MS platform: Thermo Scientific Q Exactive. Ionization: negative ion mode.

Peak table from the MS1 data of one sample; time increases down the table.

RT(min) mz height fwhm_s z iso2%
14.02 232.884 3.1e5 7 - -
14.02 234.891 3.0e5 8 - -
14.02 97.959 2.9e5 10 - -
14.02 134.916 2.6e5 10 - -
14.02 274.177 2.3e5 12 - -
14.02 268.947 2.0e5 18 - -
14.02 528.802 1.9e5 8 - -
14.02 328.900 1.8e5 13 - -
14.02 356.940 1.8e5 12 - -
14.02 79.957 1.8e5 20 - -
14.02 288.859 1.8e5 8 - -
14.02 448.846 1.7e5 13 - -
14.02 228.118 1.5e5 43 - -
14.02 401.129 1.5e5 15 - -
14.02 341.109 1.5e5 15 - -
14.02 430.826 1.3e5 8 - -
14.02 744.851 1.3e5 10 - -
14.02 156.923 1.2e5 13 - -
14.02 271.993 1.2e5 8 - -
14.02 688.786 1.1e5 10 - -
14.02 268.983 1.1e5 10 - -
14.02 334.865 1.1e5 7 - -
14.05 212.957 5.9e5 16 - -
14.05 137.996 4.9e5 19 - -
14.05 256.947 4.0e5 16 - -
14.05 706.999 3.6e5 8 - -
14.05 96.928 3.2e5 7 - -
14.05 350.869 2.7e5 13 - -
14.05 159.052 2.6e5 16 - -
14.05 394.859 2.2e5 13 - -
14.05 296.882 1.3e5 15 - -
14.05 168.066 1.1e5 21 - -
14.05 255.099 1.1e5 8 - -
14.05 334.838 1.1e5 12 - -
14.08 568.057 6.1e5 7 1 -
14.08 392.017 4.9e5 8 - -
14.08 252.485 4.8e5 8 - -
14.08 858.054 4.3e5 7 1 -
14.08 798.033 3.6e5 7 - -
14.08 565.047 3.6e5 10 1 -
14.08 606.013 3.6e5 8 - -
14.08 300.048 3.4e5 8 - -
14.08 570.063 3.3e5 7 - -
14.08 429.972 2.4e5 8 - -
14.08 578.008 2.2e5 7 - -
14.08 700.057 2.2e5 8 - -
14.08 505.978 2.0e5 7 - -
14.08 160.993 2.0e5 16 - -
14.08 744.955 2.0e5 7 - -
14.08 154.123 1.8e5 11 - -
14.08 160.968 1.8e5 16 - -
14.08 608.019 1.7e5 7 - -
14.08 413.978 1.6e5 7 - -
14.08 192.957 1.3e5 18 - -
14.08 567.053 1.3e5 7 - -
14.10 540.052 7.2e5 8 1 -
14.10 323.028 5.6e5 8 - -
14.10 490.913 4.9e5 6 - -
14.10 376.022 4.8e5 6 - -
14.10 375.038 4.8e5 6 - -
14.10 314.896 3.8e5 6 - -
14.10 474.882 3.7e5 6 - -
14.10 532.924 3.6e5 8 - -
14.10 216.919 2.8e5 9 - -
14.10 337.054 2.7e5 9 - -
14.10 534.903 1.6e5 11 - -
14.10 276.972 1.2e5 6 - -
14.10 179.132 1.2e5 6 - -
14.13 221.030 8.0e5 19 - -
14.13 333.059 7.1e5 10 - -
14.13 376.905 6.6e5 6 - -
14.13 463.977 5.8e5 7 - -
14.13 126.905 5.0e5 17 - -
14.13 436.945 3.4e5 6 - -
14.13 298.922 1.9e5 6 - -
14.13 842.080 1.7e5 6 - -
14.13 313.080 1.7e5 6 - -
14.13 196.074 1.6e5 8 - -
14.13 99.009 1.3e5 6 - -
14.13 287.099 1.2e5 10 - -
14.15 196.983 8.5e5 11 - -
14.15 275.124 7.6e5 7 - -
14.15 360.932 7.1e5 7 - -
14.15 516.950 6.2e5 8 - -
14.15 744.104 5.5e5 10 1 -
14.15 474.940 5.5e5 6 - -
14.15 158.939 4.4e5 13 - -
14.15 180.041 4.2e5 25 - -
14.15 87.009 3.8e5 12 - -
14.15 458.909 3.4e5 6 - -
14.15 540.911 3.2e5 6 - -
14.15 125.024 2.9e5 7 - -
14.15 296.958 2.6e5 7 - -
14.15 200.945 2.5e5 10 - -
14.15 545.980 2.4e5 7 - -
14.15 261.059 2.1e5 7 - -
14.15 359.064 2.1e5 7 - -
14.15 176.983 2.0e5 11 - -
14.15 251.989 1.6e5 6 - -
14.15 360.048 1.6e5 6 - -
14.15 121.040 1.4e5 13 - -
14.15 215.032 1.4e5 10 - -
14.15 176.044 1.4e5 9 - -
14.15 196.994 1.3e5 21 - -
14.15 556.942 1.2e5 6 - -
14.18 458.966 9.3e5 9 - -
14.18 200.054 8.5e5 18 - -
14.18 442.934 5.8e5 6 - -
14.18 524.937 5.3e5 8 - -
14.18 120.016 4.3e5 24 - -
14.18 180.037 3.4e5 27 - -
14.18 181.035 3.2e5 10 - -
14.18 297.106 2.9e5 8 - -
14.18 622.915 2.8e5 7 - -
14.18 166.983 2.4e5 12 - -
14.18 192.988 2.0e5 7 - -
14.18 412.166 1.8e5 16 - -
14.18 826.106 1.5e5 6 - -
14.18 302.947 1.5e5 6 - -
14.18 137.027 1.5e5 25 - -
14.18 282.948 1.4e5 5 - -
14.18 335.063 1.4e5 9 - -
14.18 301.505 1.1e5 6 - -
14.18 296.952 1.1e5 6 - -
14.20 413.170 9.0e5 13 - -
14.20 353.149 8.4e5 13 - -
14.20 606.940 6.3e5 9 1 -
14.20 303.011 4.5e5 6 - -
14.20 268.041 4.0e5 11 - -
14.20 540.968 3.8e5 10 - -
14.20 328.058 3.6e5 16 - -
14.20 598.953 3.6e5 9 - -
14.20 607.027 3.3e5 6 - -
14.20 292.019 3.2e5 5 - -
14.20 156.028 2.9e5 14 - -
14.20 704.917 2.8e5 5 - -
14.20 197.048 2.7e5 26 - -
14.20 584.958 2.6e5 5 - -
14.20 535.083 2.4e5 8 - -
14.20 384.950 2.3e5 5 - -
14.20 265.074 2.2e5 7 - -
14.20 508.024 2.2e5 7 - -
14.20 204.970 2.1e5 7 - -
14.20 546.074 2.0e5 8 - -
14.20 198.074 1.9e5 6 - -
14.20 352.212 1.3e5 26 - -
14.22 448.003 6.6e5 13 - -
14.22 122.022 6.1e5 29 - -
14.22 770.946 5.0e5 6 - -
14.22 688.944 4.9e5 9 - -
14.22 629.010 3.9e5 5 - -
14.22 680.956 3.3e5 9 - -
14.22 318.068 3.0e5 13 - -
14.22 568.984 3.0e5 5 - -
14.22 350.044 2.8e5 13 - -
14.22 236.015 2.8e5 8 - -
14.22 548.956 2.6e5 5 - -
14.22 432.046 2.4e5 7 - -
14.22 495.173 2.4e5 6 - -
14.22 410.061 2.4e5 8 - -
14.22 203.032 2.0e5 8 - -
14.22 286.973 1.7e5 6 - -
14.22 364.060 1.5e5 13 - -
14.22 463.036 1.5e5 9 - -
14.22 403.259 1.3e5 8 - -
14.24 524.994 8.8e5 19 1 -
14.24 530.006 5.8e5 10 - -
14.24 606.998 3.2e5 7 - -
14.24 368.976 3.2e5 8 - -
14.24 450.979 2.8e5 14 - -
14.24 76.039 2.2e5 19 - -
14.24 630.958 2.1e5 8 - -
14.24 934.951 2.0e5 6 - -
14.24 117.928 1.8e5 13 - -
14.24 623.982 1.7e5 10 - -
14.26 754.974 8.8e5 28 1 -
14.26 142.996 8.7e5 33 - -
14.26 614.985 4.7e5 40 - -
14.26 182.013 3.8e5 10 - -
14.26 435.151 3.6e5 13 - -
14.26 532.982 3.5e5 20 - -
14.26 852.950 3.0e5 6 - -
14.26 844.962 2.5e5 7 - -
14.26 762.959 2.5e5 14 - -
14.26 201.020 2.3e5 10 - -
14.26 658.975 2.0e5 5 - -
14.26 942.940 1.7e5 7 - -
14.26 202.015 1.5e5 8 - -
14.28 447.062 9.2e5 11 - -
14.28 746.985 4.8e5 10 1 -
14.28 612.009 2.5e5 11 - -
14.28 258.047 2.4e5 13 - -
14.28 200.972 2.1e5 5 - -
14.28 478.910 1.8e5 12 - -
14.28 448.019 1.3e5 10 - -
14.30 198.975 4.9e5 22 - -
14.30 191.019 4.2e5 18 - -
14.30 279.021 2.4e5 5 - -
14.30 649.099 2.1e5 6 - -
14.30 314.905 2.1e5 10 - -
14.32 693.064 5.1e5 9 - -
14.32 775.066 5.0e5 8 - -
14.32 764.049 4.0e5 7 - -
14.32 671.081 3.5e5 9 - -
14.32 306.066 3.5e5 8 - -
14.32 301.004 2.6e5 7 - -
14.32 307.997 2.2e5 26 - -
14.32 326.042 1.1e5 7 - -
14.34 480.023 5.9e5 9 - -
14.34 265.042 5.4e5 20 - -
14.34 585.039 5.3e5 9 - -
14.34 263.475 5.0e5 9 - -
14.34 923.098 4.0e5 9 - -
14.34 562.026 3.8e5 8 - -
14.34 742.067 2.8e5 11 - -
14.34 647.928 2.4e5 7 - -
14.34 643.984 2.4e5 7 - -
14.34 328.048 2.2e5 8 - -
14.34 570.011 2.0e5 12 - -
14.36 439.022 7.9e5 11 2 -
14.36 194.946 7.8e5 13 - -
14.36 614.019 5.4e5 9 - -
14.36 521.024 4.7e5 9 - -
14.36 532.015 4.2e5 9 - -
14.36 544.038 3.9e5 8 - -
14.36 626.041 3.3e5 9 - -
14.36 198.917 3.2e5 8 - -
14.36 293.486 2.9e5 11 - -
14.36 98.974 2.6e5 8 - -
14.36 252.490 2.6e5 7 - -
14.36 817.942 2.6e5 7 - -
14.36 347.045 2.5e5 15 - -
14.36 178.895 2.2e5 12 - -
14.36 632.452 2.2e5 8 - -
14.36 282.056 2.1e5 17 - -
14.36 336.887 1.9e5 5 - -
14.36 302.902 1.9e5 7 - -
14.36 358.869 1.7e5 7 - -
14.36 418.890 1.1e5 8 - -
14.39 398.020 8.5e5 11 2 -
14.39 566.921 7.0e5 15 - -
14.39 708.945 6.4e5 17 - -
14.39 141.066 5.7e5 12 - -
14.39 358.953 4.6e5 17 - -
14.39 468.446 4.2e5 8 - -
14.39 427.445 3.2e5 7 - -
14.39 686.880 2.9e5 7 - -
14.39 440.871 2.8e5 9 - -
14.39 602.985 2.7e5 9 - -
14.39 667.042 2.6e5 11 - -
14.39 581.459 2.4e5 9 - -
14.39 491.014 2.2e5 8 - -
14.39 396.908 2.2e5 16 - -
14.39 599.936 2.2e5 13 - -
14.39 258.912 2.1e5 13 - -
14.39 763.943 2.1e5 9 - -
14.39 681.939 2.0e5 11 - -
14.39 283.108 1.9e5 16 - -
14.39 642.917 1.1e5 11 - -
14.41 424.898 8.4e5 12 - -
14.41 242.965 8.4e5 18 - -
14.41 276.949 7.7e5 14 - -
14.41 591.949 6.5e5 9 - -
14.41 752.910 5.9e5 11 - -
14.41 648.925 5.6e5 15 - -
14.41 812.931 4.4e5 18 - -
14.41 693.976 4.3e5 8 - -
14.41 520.480 4.2e5 8 - -
14.41 797.961 4.0e5 4 - -
14.41 573.017 3.4e5 11 - -
14.41 795.960 3.2e5 9 - -
14.41 521.968 3.2e5 21 - -
14.41 735.939 3.1e5 9 - -
14.41 509.448 2.9e5 7 - -
14.41 547.944 2.8e5 7 - -
14.41 633.953 2.8e5 11 - -
14.41 238.910 2.7e5 12 - -
14.41 604.877 2.7e5 11 - -
14.41 550.449 2.6e5 11 - -
14.41 531.471 2.6e5 7 - -
14.41 591.451 2.5e5 9 - -
14.41 265.016 1.1e5 23 - -
14.43 320.913 8.9e5 9 - -
14.43 580.958 7.4e5 13 - -
14.43 539.957 6.3e5 17 - -
14.43 227.086 5.1e5 39 - -
14.43 498.955 4.7e5 13 - -
14.43 411.990 4.2e5 46 - -
14.43 438.478 3.1e5 9 - -
14.43 738.960 3.1e5 12 - -
14.43 834.912 3.0e5 8 - -
14.43 160.962 2.9e5 11 - -
14.43 857.969 2.7e5 20 - -
14.43 629.946 1.4e5 19 - -
14.43 703.961 1.4e5 11 - -
14.45 626.943 8.7e5 20 - -
14.45 386.942 6.2e5 12 - -
14.45 479.479 4.3e5 12 - -
14.45 509.946 4.1e5 8 - -
14.45 643.485 3.7e5 5 - -
14.45 602.484 3.7e5 11 - -
14.45 561.481 3.7e5 11 - -
14.45 763.985 2.8e5 5 - -
14.45 790.948 2.7e5 15 - -
14.45 608.990 2.5e5 20 - -
14.45 774.892 2.3e5 17 - -
14.45 457.954 1.3e5 13 - -
14.45 764.487 1.2e5 12 - -
14.48 895.016 9.2e5 38 - -
14.48 621.960 6.4e5 16 2 -
14.48 651.009 5.3e5 24 - -
14.48 141.966 5.2e5 16 - -
14.48 140.959 5.0e5 47 - -
14.48 673.952 4.9e5 9 - -
14.48 730.927 4.5e5 20 - -
14.48 856.978 3.9e5 9 - -
14.48 570.986 3.8e5 23 - -
14.48 816.967 3.7e5 12 - -
14.48 755.956 3.7e5 7 - -
14.48 894.932 3.5e5 11 - -
14.48 775.968 2.9e5 17 - -
14.48 976.935 2.6e5 9 - -
14.48 961.964 2.5e5 17 - -
14.48 658.975 1.4e5 13 - -
14.50 487.000 8.7e5 35 - -
14.50 836.978 6.5e5 22 - -
14.50 616.495 4.1e5 8 - -
14.50 814.016 4.0e5 11 - -
14.50 768.479 3.6e5 9 - -
14.50 734.964 3.4e5 9 - -
14.50 551.438 3.2e5 7 - -
14.50 902.961 2.9e5 11 - -
14.50 931.982 2.1e5 9 - -
14.50 845.988 1.9e5 8 - -
14.50 563.471 1.5e5 11 - -
14.50 588.944 1.4e5 9 - -
14.52 591.991 6.3e5 13 - -
14.52 796.999 4.9e5 7 - -
14.52 469.344 4.6e5 11 - -
14.52 604.473 3.8e5 13 - -
14.52 652.960 3.5e5 9 - -
14.52 804.986 3.3e5 7 - -
14.52 424.981 3.1e5 15 - -
14.54 767.978 9.1e5 16 - -
14.54 726.977 8.9e5 23 2 -
14.54 611.973 5.5e5 19 - -
14.54 779.959 4.3e5 6 - -
14.54 686.476 4.1e5 11 - -
14.54 709.978 3.3e5 11 - -
14.54 896.019 2.9e5 16 - -
14.54 226.027 2.6e5 6 - -
14.54 861.961 2.4e5 15 - -
14.54 592.492 1.4e5 19 - -
14.54 805.528 1.4e5 15 - -
14.54 305.857 1.3e5 25 - -
14.56 698.498 7.2e5 7 - -
14.56 444.984 7.0e5 20 - -
14.56 808.979 6.1e5 8 - -
14.56 562.970 5.8e5 15 - -
14.56 746.986 5.7e5 8 - -
14.56 918.979 5.3e5 26 - -
14.56 696.988 4.7e5 20 - -
14.56 575.494 3.4e5 11 - -
14.56 879.961 3.1e5 13 - -
14.56 850.483 2.9e5 25 - -
14.56 815.015 1.6e5 24 - -
14.56 400.071 1.4e5 8 - -
14.56 776.466 1.4e5 12 - -
14.58 733.011 4.3e5 20 - -
14.58 550.629 2.8e5 11 - -
14.58 429.023 2.7e5 7 - -
14.61 444.041 5.3e5 8 - -
14.61 787.986 3.3e5 11 - -
14.63 920.084 5.4e5 12 1 -
14.63 526.987 4.4e5 24 - -
14.63 608.046 4.4e5 5 - -
14.63 488.088 3.9e5 8 - -
14.63 734.015 3.9e5 7 - -
14.63 823.007 3.6e5 11 - -
14.63 286.991 3.3e5 8 - -
14.63 576.997 3.2e5 9 - -
14.63 867.017 3.1e5 25 - -
14.63 891.481 2.4e5 9 - -
14.63 548.026 1.4e5 7 - -
14.63 368.994 1.3e5 5 - -
14.63 940.514 1.3e5 12 - -
14.65 280.978 7.6e5 50 - -
14.65 82.003 6.3e5 39 - -
14.65 212.090 2.8e5 20 - -
14.65 466.022 1.4e5 8 - -
14.65 181.034 1.2e5 17 - -
14.67 569.005 6.4e5 31 - -
14.67 570.091 6.2e5 12 - -
14.67 128.004 3.8e5 39 - -
14.67 817.508 3.0e5 11 - -
14.67 534.492 1.1e5 9 - -
14.70 209.004 8.8e5 65 - -
14.70 960.963 7.8e5 40 - -
14.70 732.014 6.3e5 46 - -
14.70 797.499 4.4e5 15 - -
